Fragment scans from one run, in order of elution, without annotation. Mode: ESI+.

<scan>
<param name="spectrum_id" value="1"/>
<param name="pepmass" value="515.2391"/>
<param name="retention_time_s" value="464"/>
<productMz>105.0027 115.0213 119.0143 133.0341 143.0165 144.0173 145.0091 161.0272 329.2151</productMz>
<I>11 31 6 8 100 8 5 7 6</I>
</scan>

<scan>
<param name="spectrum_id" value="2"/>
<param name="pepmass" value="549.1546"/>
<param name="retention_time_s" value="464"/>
<productMz>99.0401 121.0168 140.1023 140.1753 147.1139 149.0272 152.1165 161.0605 179.0650 180.0469 185.0764 197.0900 207.0705 225.0743 227.0865 298.3478 299.3413 307.1881 322.1209 377.1971 433.2637 437.2111 438.2135 439.1927 489.3264 493.2791 515.4486 547.3701</productMz>
<I>42 42 34 35 34 36 31 69 71 34 55 31 66 100 34 78 32 36 33 39 51 44 50 36 44 31 31 36</I>
</scan>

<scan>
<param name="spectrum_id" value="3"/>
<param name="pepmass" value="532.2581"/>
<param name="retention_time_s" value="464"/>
<productMz>104.9979 115.0222 117.0150 119.0152 123.1212 135.0022 140.1471 143.0167 147.0801 162.9413 163.1065 175.9154 177.8106 185.2055 189.1729 208.0989 267.2682 275.7818 287.2924 344.2312 452.2730 475.2924 487.3040 487.3348 511.3898 529.4021 530.2479 530.4061</productMz>
<I>11 10 8 8 9 9 10 43 10 10 10 12 7 9 6 7 8 8 7 9 10 7 8 7 6 100 8 25</I>
</scan>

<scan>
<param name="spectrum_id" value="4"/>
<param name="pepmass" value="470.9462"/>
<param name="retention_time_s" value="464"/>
<productMz>109.9203 116.0545 118.0553 128.1493 172.0668 172.1139 173.1192 174.1145 176.0131 195.9781 204.0874 208.0731 229.1516 268.0269 284.0268 285.0344 286.0355 288.0281 288.0403 288.0463 297.0249 332.1279 341.2245 356.0589 414.1991 454.4555</productMz>
<I>5 35 4 6 6 100 11 5 4 5 6 5 6 8 4 5 5 5 5 7 5 4 5 4 5 4</I>
</scan>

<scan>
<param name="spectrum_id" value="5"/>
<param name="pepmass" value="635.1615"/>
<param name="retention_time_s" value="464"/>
<productMz>96.0601 111.0835 117.0734 133.0644 161.0979 178.0336 187.0754 205.0774 206.0880 209.0618 233.0868 251.0879 254.1006 269.1025 270.1099 311.2971 368.1705 381.2653 465.2490 524.2469 537.3949 575.3499 575.4154 606.3762 631.4269 631.8539 632.4091 633.4139</productMz>
<I>46 45 34 36 48 38 60 36 42 43 64 86 40 83 35 38 37 36 36 36 36 100 40 53 38 36 60 40</I>
</scan>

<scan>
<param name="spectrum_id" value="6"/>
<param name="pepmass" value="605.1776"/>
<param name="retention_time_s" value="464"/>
<productMz>95.0853 130.0034 135.1225 167.9795 199.0072 212.9852 214.0059 219.0077 241.1048 246.1342 265.0894 269.1424 289.1644 332.8283 343.3381 369.1870 412.2778 476.3777 498.7715 505.4616 537.3923 537.9984 538.3963 539.3903 539.5969 543.4734 603.4154 603.4880</productMz>
<I>18 18 17 17 15 17 20 17 18 15 16 21 14 15 21 16 17 16 24 15 100 15 78 44 15 18 31 15</I>
</scan>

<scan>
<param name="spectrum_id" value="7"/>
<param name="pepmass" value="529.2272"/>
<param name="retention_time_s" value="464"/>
<productMz>103.0532 105.0010 133.0622 140.1423 143.0157 151.0751 179.0708 193.0524 197.0802 207.0548 207.0618 207.1325 222.1172 225.0722 226.0679 292.2082 310.8267 329.2071 340.1812 361.0751 393.1985 423.1788 444.3380 477.2469 487.3150 495.8293 526.3549 526.7796</productMz>
<I>41 39 43 39 61 42 100 38 31 35 29 39 35 43 58 42 30 34 34 26 25 31 28 33 78 38 36 43</I>
</scan>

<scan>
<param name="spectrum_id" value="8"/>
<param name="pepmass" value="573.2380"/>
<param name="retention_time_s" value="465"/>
<productMz>157.1030 185.1243 197.0802 213.1362 230.9992 240.9602 249.1157 271.1608 277.2247 284.2677 291.1544 291.3039 308.2949 337.1230 371.1614 378.2556 398.4293 409.1450 424.0472 432.3706 460.3124 462.2968 510.3462 532.2985 536.3009 540.5312 546.3865 571.4078</productMz>
<I>65 46 46 46 54 81 69 65 59 54 61 57 50 68 49 45 46 100 49 74 43 58 80 57 49 46 50 50</I>
</scan>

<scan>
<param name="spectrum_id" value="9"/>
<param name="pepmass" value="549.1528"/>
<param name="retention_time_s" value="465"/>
<productMz>114.0906 121.0741 133.0656 151.0755 161.0596 178.9349 179.0708 180.0735 183.0659 185.0863 189.0550 199.9178 207.0651 211.0608 225.0739 225.1201 226.0799 235.1356 267.0859 298.3411 298.3554 303.1687 311.1530 377.1908 393.8577 489.3130 490.3115 491.3337</productMz>
<I>23 19 19 43 26 18 19 20 20 21 49 19 57 19 100 23 30 23 19 22 19 19 21 55 19 54 25 28</I>
</scan>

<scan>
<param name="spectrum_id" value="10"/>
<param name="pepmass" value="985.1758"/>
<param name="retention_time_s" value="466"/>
<productMz>116.0524 128.1436 172.1158 173.1163 174.1083 271.0263 286.0390 287.0431 396.1745 471.1030 472.1071 473.1019 474.1032</productMz>
<I>11 10 61 11 4 5 6 6 5 100 21 45 11</I>
</scan>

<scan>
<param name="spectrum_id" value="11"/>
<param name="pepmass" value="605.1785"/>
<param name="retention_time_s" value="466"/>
<productMz>107.9634 132.1041 137.0192 158.9594 179.0068 181.9748 182.0016 184.8859 197.9780 200.9547 201.0055 213.0083 237.2541 281.0486 362.9380 370.2278 375.0957 405.1432 422.6792 537.3929 538.4044 538.4738 539.3897 540.3756 543.3705 553.4338 569.3679 603.4037</productMz>
<I>14 16 17 12 12 19 14 15 12 14 14 15 17 12 16 12 15 11 14 100 52 12 11 14 12 15 13 19</I>
</scan>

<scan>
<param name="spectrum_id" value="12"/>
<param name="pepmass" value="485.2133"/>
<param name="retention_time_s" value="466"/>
<productMz>95.0891 164.8165 243.1239 244.0278 283.2651 307.1217 316.8770 335.1633 346.0502 348.1898 374.2173 390.0278 400.2586 410.1703 444.1617 445.2907 458.4864 471.3129 482.7584 482.8196 483.3533</productMz>
<I>29 90 82 57 24 61 10 100 88 53 65 78 51 57 84 43 29 29 69 69 63</I>
</scan>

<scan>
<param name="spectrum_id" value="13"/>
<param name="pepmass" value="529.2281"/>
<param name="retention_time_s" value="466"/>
<productMz>104.9978 114.8636 115.0194 115.0514 117.0195 133.0299 136.1167 143.0164 143.1005 157.0955 161.0565 179.0708 183.0584 185.0781 189.0524 207.0636 283.2617 408.6843 483.3752 484.3470 486.3421 487.3126 510.4944 527.2637 527.3917 529.2261</productMz>
<I>25 49 76 38 46 45 51 53 52 60 30 100 38 45 15 39 30 24 40 25 39 46 41 29 25 43</I>
</scan>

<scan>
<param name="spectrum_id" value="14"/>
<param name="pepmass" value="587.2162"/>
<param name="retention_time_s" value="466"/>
<productMz>139.0793 143.0125 161.0237 183.0233 216.9243 217.1560 220.9677 221.0121 255.2248 275.1210 283.2617 287.1709 290.2516 310.3215 311.3040 335.1086 371.1704 452.8995 541.4020 545.3958 552.3106 553.3167 579.9692 583.8148 584.3583 584.4354 584.8782 585.3634</productMz>
<I>48 60 71 61 68 52 63 55 53 63 100 65 66 84 56 48 52 58 61 53 71 65 53 47 63 53 79 84</I>
</scan>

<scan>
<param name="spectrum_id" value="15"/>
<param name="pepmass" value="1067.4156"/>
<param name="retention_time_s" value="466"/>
<productMz>116.0505 121.0606 158.0223 214.9648 225.0779 226.9469 300.7616 313.1784 319.1841 325.8788 374.1480 402.8191 415.9303 439.1592 523.3635 537.3926 539.3932 549.3458 550.3437 551.3511 551.4073 552.3469 552.4021 552.4123 553.3716 554.3608 555.3535 908.8367</productMz>
<I>24 23 23 20 32 20 23 23 21 22 26 22 22 22 23 45 27 83 48 75 57 38 52 21 100 56 49 22</I>
</scan>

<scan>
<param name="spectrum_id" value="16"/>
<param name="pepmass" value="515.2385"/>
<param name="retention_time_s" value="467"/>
<productMz>99.8835 104.9994 105.0385 113.0131 113.1295 114.9659 115.0225 116.0231 117.0247 133.0355 137.0912 139.0510 142.9599 142.9790 143.0157 144.0182 145.0133 161.0274 164.0356 172.1149 189.1292 191.1735 243.9342 385.2585 386.1849 446.3156 475.1094 513.3533</productMz>
<I>8 6 6 6 9 6 31 6 7 7 6 6 8 9 100 16 12 26 7 13 5 6 6 6 7 6 6 10</I>
</scan>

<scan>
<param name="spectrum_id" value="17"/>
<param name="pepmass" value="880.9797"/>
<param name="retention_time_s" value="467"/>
<productMz>116.0528 128.1426 172.1150 173.1188 174.1104 268.0229 286.0331 288.0304 471.1035 472.1050 473.1014 474.1027 475.0978</productMz>
<I>21 6 68 8 7 5 8 5 100 33 81 23 15</I>
</scan>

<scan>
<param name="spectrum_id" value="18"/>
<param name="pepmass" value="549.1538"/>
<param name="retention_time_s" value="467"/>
<productMz>105.0725 135.1153 137.0610 139.0769 143.0242 145.0593 152.0353 161.0601 163.9385 179.0663 185.0787 189.0593 199.0378 207.0667 208.0670 225.0713 262.9998 272.2332 298.3504 319.6888 434.2509 437.2126 439.2159 489.3237 490.3092 491.3307 546.3574 546.3954</productMz>
<I>46 33 35 37 34 33 38 68 39 38 33 46 34 96 33 75 38 35 65 34 48 60 44 44 40 80 77 100</I>
</scan>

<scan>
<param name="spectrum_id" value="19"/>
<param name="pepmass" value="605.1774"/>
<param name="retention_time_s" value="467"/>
<productMz>103.9521 146.0631 178.9959 180.9995 196.9877 200.1034 210.9854 214.9850 233.9332 332.0983 373.1512 380.0299 427.0972 517.3811 519.2549 521.3433 524.8574 526.2171 536.5536 537.3924 538.3970 539.4116 543.3818 546.3345 597.3812 598.5980 603.4066 603.4504</productMz>
<I>37 32 32 39 31 28 30 30 28 31 32 30 31 36 32 40 27 33 33 100 90 39 29 30 28 28 30 35</I>
</scan>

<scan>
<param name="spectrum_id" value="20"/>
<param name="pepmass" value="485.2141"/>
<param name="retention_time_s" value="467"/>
<productMz>129.9942 133.8459 144.0997 165.0975 184.8851 195.1233 213.7931 243.0522 265.1862 289.8480 325.2141 362.2668 366.0801 388.2841 426.3571 442.1459 445.3238 451.4474</productMz>
<I>86 69 78 98 92 100 100 55 61 76 10 59 86 49 74 55 59 47</I>
</scan>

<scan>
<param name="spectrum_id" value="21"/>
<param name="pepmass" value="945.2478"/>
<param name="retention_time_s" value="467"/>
<productMz>158.9672 172.1176 209.1047 226.9464 227.0689 229.0127 240.1505 243.9405 254.8844 296.8701 309.1337 321.1388 326.7125 342.2174 350.2275 357.8069 369.2668 397.2219 410.2142 418.7521 431.1622 459.2747 515.2535 537.3889 538.3920 569.4100 887.6034 889.5648</productMz>
<I>13 15 15 30 16 14 14 13 14 12 14 11 15 15 13 13 15 16 15 11 19 12 12 100 25 12 12 12</I>
</scan>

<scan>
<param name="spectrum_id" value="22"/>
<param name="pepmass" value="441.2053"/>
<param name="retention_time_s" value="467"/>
<productMz>195.0733 239.2892 255.8895 314.0275 318.1392 347.1355 357.1333 371.1624 380.3870 381.3463 382.2641 401.2782 439.3297</productMz>
<I>83 12 90 100 55 64 57 71 81 71 95 95 52</I>
</scan>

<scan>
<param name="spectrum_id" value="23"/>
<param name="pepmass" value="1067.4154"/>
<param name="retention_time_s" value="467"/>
<productMz>157.1202 185.0779 198.1178 208.1474 219.9893 252.8707 262.8643 284.9421 313.1669 362.9225 371.1747 378.9947 385.2195 436.2647 438.9043 537.3957 539.3852 547.2421 549.3322 550.3413 551.3618 551.4124 552.4240 553.3691 553.4706 554.3452 555.3753 556.3468</productMz>
<I>30 26 30 26 26 27 29 30 30 26 31 30 29 28 27 61 43 32 96 44 95 100 33 95 33 38 29 29</I>
</scan>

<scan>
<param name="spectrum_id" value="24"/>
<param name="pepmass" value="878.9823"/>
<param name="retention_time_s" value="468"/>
<productMz>116.0520 128.1415 172.1153 173.1172 174.1119 226.9537 268.0249 270.0229 286.0353 288.0300 471.1031 472.1057 473.1012 474.1032 475.0936 537.3726</productMz>
<I>42 11 85 5 6 4 6 4 16 4 100 31 55 11 9 5</I>
</scan>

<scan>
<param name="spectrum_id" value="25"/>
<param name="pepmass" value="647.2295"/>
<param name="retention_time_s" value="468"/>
<productMz>118.9977 121.0135 133.1583 137.0092 139.0300 149.1023 153.0010 165.0847 193.0521 201.8584 208.1446 213.1011 228.9796 267.1573 288.0280 291.1099 391.3086 424.1246 483.2654 533.0558 535.3205 537.3378 539.7534 540.3917 558.4123 562.4218 590.4380 603.4042</productMz>
<I>26 46 26 29 28 24 24 30 23 23 23 27 25 25 26 23 26 24 23 27 100 25 24 25 31 27 24 35</I>
</scan>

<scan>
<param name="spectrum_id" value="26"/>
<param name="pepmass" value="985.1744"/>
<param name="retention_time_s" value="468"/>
<productMz>116.0530 117.0625 128.1435 146.1690 171.9257 172.1137 173.1214 174.1087 184.8875 223.9837 268.0231 275.0449 279.1165 286.0329 291.8813 395.1560 408.4627 460.2179 467.3587 471.1043 471.1916 472.1044 473.0998 474.1096 475.0926 537.3839 685.9548 689.3420</productMz>
<I>28 5 10 5 5 55 10 5 5 5 8 5 5 7 5 8 5 5 5 100 5 35 45 9 23 11 5 5</I>
</scan>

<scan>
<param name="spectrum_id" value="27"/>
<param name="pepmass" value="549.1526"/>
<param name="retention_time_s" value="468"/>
<productMz>117.9600 161.0581 165.0553 167.0641 167.0812 168.0773 170.0830 181.0897 184.9345 200.8530 207.0606 224.9681 225.0742 227.0832 232.9875 300.0266 305.1331 365.2202 377.1721 434.2489 437.2044 453.2762 470.3323 481.2505 489.3151 491.3311 546.3795 547.3829</productMz>
<I>41 61 54 28 32 40 25 29 25 28 32 28 46 30 34 31 32 26 37 33 30 33 28 28 27 33 100 38</I>
</scan>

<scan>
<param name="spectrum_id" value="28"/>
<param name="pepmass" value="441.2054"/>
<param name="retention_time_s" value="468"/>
<productMz>109.0663 133.0596 140.1775 155.0688 184.0991 185.1294 215.0668 218.9986 299.0587 313.2804 371.1552 399.2794 400.9913 413.9313 438.2426 438.5209 439.3424</productMz>
<I>78 82 55 42 78 69 100 60 51 9 53 73 9 78 75 84 85</I>
</scan>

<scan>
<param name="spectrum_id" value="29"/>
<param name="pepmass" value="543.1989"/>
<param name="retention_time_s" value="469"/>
<productMz>134.9442 159.9621 162.0987 162.9338 181.0897 184.8858 192.9637 196.9291 197.0715 220.1016 234.9450 241.2869 252.9705 262.8643 264.1146 305.1888 325.0240 372.1524 376.1639 432.2315 437.2049 446.0971 490.3165 497.3810 510.3501 539.4039 540.4094 541.2711</productMz>
<I>82 56 74 69 65 59 69 65 69 56 66 76 74 60 57 87 65 62 59 60 59 79 57 63 65 62 100 72</I>
</scan>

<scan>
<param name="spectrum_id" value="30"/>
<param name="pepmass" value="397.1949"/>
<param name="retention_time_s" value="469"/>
<productMz>155.0069 177.0204 272.0428 291.0267 338.3039 395.2134</productMz>
<I>90 100 62 12 79 71</I>
</scan>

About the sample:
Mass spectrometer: maXis
Preparation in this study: Compounds diluted from 10 mM DMSO stock into methanol to 10 µM; Kinetex C18 column, 7 min water-acetonitrile gradient with 0.1% formic acid, Bruker maXis qTOF, positive ESI, data-dependent MS/MS.
Run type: standard
Material: 3-Methoxy-dictamnine-4-(2,3,4-trimethoxy)-benzoic acid
Method: Bruker maXis qTOF, C18, positive ESI, data-dependent MS/MS
Extract: methanol
Data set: Pretwick Phytochemical Library (NIH)
MassIVE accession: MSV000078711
